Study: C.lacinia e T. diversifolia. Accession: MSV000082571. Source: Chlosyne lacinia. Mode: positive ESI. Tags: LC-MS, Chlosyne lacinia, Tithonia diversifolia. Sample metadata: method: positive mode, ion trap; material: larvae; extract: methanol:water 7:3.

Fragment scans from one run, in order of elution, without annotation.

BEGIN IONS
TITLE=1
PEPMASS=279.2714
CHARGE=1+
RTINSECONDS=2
139.117 5
149.137 67
167.098 8
201.189 15
204.832 7
205.142 47
215.211 3
219.150 100
235.117 3
261.211 7
END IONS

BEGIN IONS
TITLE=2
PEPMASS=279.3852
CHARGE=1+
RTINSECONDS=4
149.111 60
197.086 3
199.148 3
201.117 36
205.103 45
219.128 100
223.145 2
233.180 4
237.242 2
261.238 6
END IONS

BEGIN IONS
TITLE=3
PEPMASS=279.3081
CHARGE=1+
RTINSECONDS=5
149.137 87
167.054 3
175.211 2
201.201 13
205.154 30
219.158 100
261.165 5
END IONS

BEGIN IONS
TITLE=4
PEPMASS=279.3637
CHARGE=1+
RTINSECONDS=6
149.132 71
201.104 13
205.135 27
219.114 100
233.208 3
236.117 3
238.023 3
261.159 7
END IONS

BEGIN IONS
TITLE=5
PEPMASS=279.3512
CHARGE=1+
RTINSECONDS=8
125.148 3
149.098 63
167.083 2
171.148 2
199.179 4
201.111 14
205.150 42
219.126 100
222.148 3
223.165 2
225.211 2
END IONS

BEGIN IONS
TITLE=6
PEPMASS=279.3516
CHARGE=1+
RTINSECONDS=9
149.135 48
173.054 4
191.206 3
201.174 11
205.130 43
219.103 100
223.148 3
236.992 6
261.123 3
END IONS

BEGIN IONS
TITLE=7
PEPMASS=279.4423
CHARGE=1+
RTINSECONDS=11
133.086 2
149.125 97
150.086 4
159.086 3
187.180 2
197.085 2
201.178 12
205.100 40
215.117 2
219.142 100
220.179 3
261.291 5
END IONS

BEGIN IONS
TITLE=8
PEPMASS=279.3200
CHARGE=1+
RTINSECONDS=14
149.110 38
201.155 15
205.100 15
219.125 100
261.117 3
END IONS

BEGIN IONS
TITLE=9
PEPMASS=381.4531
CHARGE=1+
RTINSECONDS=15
145.138 6
151.195 5
163.135 9
169.213 12
173.137 9
175.164 8
181.135 18
184.212 4
187.234 15
197.183 26
199.199 18
201.161 11
203.242 4
205.193 6
207.213 5
215.172 49
217.192 12
219.201 6
221.194 5
225.137 25
243.172 100
247.163 6
257.136 6
261.216 69
275.180 42
279.202 7
293.163 16
363.423 6
END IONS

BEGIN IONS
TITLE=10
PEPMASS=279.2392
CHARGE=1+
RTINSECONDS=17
149.131 92
187.054 3
201.115 7
205.126 30
219.129 100
223.117 3
225.243 3
260.054 3
END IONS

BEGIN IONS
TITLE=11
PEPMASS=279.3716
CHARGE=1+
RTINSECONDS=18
149.111 100
166.991 2
187.148 4
201.120 11
204.243 10
205.110 54
219.133 91
220.055 2
261.059 2
END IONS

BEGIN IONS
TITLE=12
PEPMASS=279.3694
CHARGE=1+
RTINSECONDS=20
149.101 98
187.148 5
191.133 4
201.162 27
205.155 60
206.148 3
219.139 100
233.129 6
243.148 3
249.242 3
253.086 2
261.117 5
END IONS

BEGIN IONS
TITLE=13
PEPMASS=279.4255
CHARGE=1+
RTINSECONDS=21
149.136 55
191.135 5
201.121 15
205.093 30
205.222 3
219.102 100
233.151 3
243.102 2
END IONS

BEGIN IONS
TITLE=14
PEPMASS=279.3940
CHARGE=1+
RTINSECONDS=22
149.120 69
191.076 5
196.961 2
201.099 14
205.121 45
219.132 100
223.148 2
261.152 4
END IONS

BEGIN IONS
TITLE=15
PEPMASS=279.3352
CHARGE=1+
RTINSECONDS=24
149.112 64
201.095 11
205.139 25
215.156 2
217.211 4
219.133 100
243.148 3
261.271 5
END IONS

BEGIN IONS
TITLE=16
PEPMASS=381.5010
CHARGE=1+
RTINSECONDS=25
135.170 8
161.208 6
163.164 7
166.148 4
169.167 24
171.156 12
173.196 7
177.064 7
179.199 8
181.151 48
187.208 11
197.135 38
199.160 9
201.172 13
205.157 5
215.162 50
217.207 6
219.181 6
225.192 30
229.224 13
233.241 8
243.191 100
251.148 4
261.190 69
275.205 60
279.137 10
293.245 20
364.220 6
END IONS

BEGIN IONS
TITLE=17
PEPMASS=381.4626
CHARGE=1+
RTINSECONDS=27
149.110 9
157.197 8
163.133 9
169.212 10
171.211 16
173.130 7
175.203 6
181.161 25
183.146 6
184.117 8
187.144 15
191.204 8
193.118 6
197.208 39
199.190 12
201.129 32
215.158 50
217.188 5
221.206 7
225.146 40
233.246 9
243.197 100
247.223 12
261.171 64
275.204 28
279.231 10
293.146 13
363.320 11
END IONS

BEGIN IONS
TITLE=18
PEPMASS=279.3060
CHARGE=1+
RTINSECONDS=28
149.129 100
163.179 4
167.179 2
191.088 4
201.144 12
205.155 22
219.138 95
223.202 3
233.156 2
261.210 10
END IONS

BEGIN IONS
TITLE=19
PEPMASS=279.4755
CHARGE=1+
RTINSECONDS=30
149.121 67
151.147 3
163.211 3
191.132 3
201.142 17
202.086 3
205.062 27
219.089 100
223.141 3
237.150 2
261.182 12
END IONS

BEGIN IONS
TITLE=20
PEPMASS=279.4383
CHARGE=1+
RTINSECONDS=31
141.055 3
149.136 65
150.023 2
191.211 3
201.172 9
205.133 56
217.086 3
219.122 100
235.086 6
261.221 2
END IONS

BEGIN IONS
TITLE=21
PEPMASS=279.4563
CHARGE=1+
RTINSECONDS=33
149.122 88
150.179 2
201.194 11
205.095 65
215.008 4
219.110 100
END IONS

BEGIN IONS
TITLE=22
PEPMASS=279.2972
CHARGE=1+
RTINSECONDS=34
125.148 4
149.131 100
161.117 4
167.145 3
187.148 5
191.086 3
197.082 6
201.226 12
205.064 36
205.231 6
207.117 4
217.242 3
219.093 67
242.964 4
END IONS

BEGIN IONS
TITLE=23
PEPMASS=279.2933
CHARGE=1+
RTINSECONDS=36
149.107 67
201.095 10
205.149 46
219.150 100
223.083 3
233.086 2
END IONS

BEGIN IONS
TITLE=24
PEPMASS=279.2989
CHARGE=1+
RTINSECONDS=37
149.125 94
159.179 5
201.099 18
204.211 3
205.126 36
219.120 100
223.147 5
251.023 9
261.155 10
END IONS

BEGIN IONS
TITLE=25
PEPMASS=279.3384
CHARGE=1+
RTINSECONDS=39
145.055 4
149.108 74
191.242 4
201.112 13
205.136 34
219.130 100
233.086 4
243.259 5
END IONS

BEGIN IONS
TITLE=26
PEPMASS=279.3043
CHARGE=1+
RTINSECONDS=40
149.113 83
167.117 2
173.211 2
201.116 9
204.242 3
205.127 35
219.146 100
220.023 3
223.260 7
261.322 3
END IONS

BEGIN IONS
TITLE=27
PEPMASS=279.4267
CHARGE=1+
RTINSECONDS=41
149.109 58
167.054 4
172.180 2
201.130 35
205.114 33
215.179 9
219.102 100
220.120 2
233.117 4
243.138 2
261.149 3
END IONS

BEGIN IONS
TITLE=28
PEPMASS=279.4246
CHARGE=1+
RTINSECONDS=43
109.086 5
149.102 78
150.179 3
167.085 2
187.093 4
191.137 5
201.114 15
205.142 32
217.149 4
219.132 100
225.148 2
261.128 11
END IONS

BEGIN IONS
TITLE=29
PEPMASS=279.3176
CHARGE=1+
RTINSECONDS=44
149.112 68
201.146 14
204.814 6
205.172 22
215.196 3
219.140 100
220.088 2
225.180 2
235.275 2
269.930 3
END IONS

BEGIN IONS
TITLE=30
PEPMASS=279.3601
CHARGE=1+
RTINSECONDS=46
149.118 100
191.054 7
201.079 23
205.147 44
210.117 3
219.161 80
221.148 5
238.117 2
243.213 6
274.929 3
END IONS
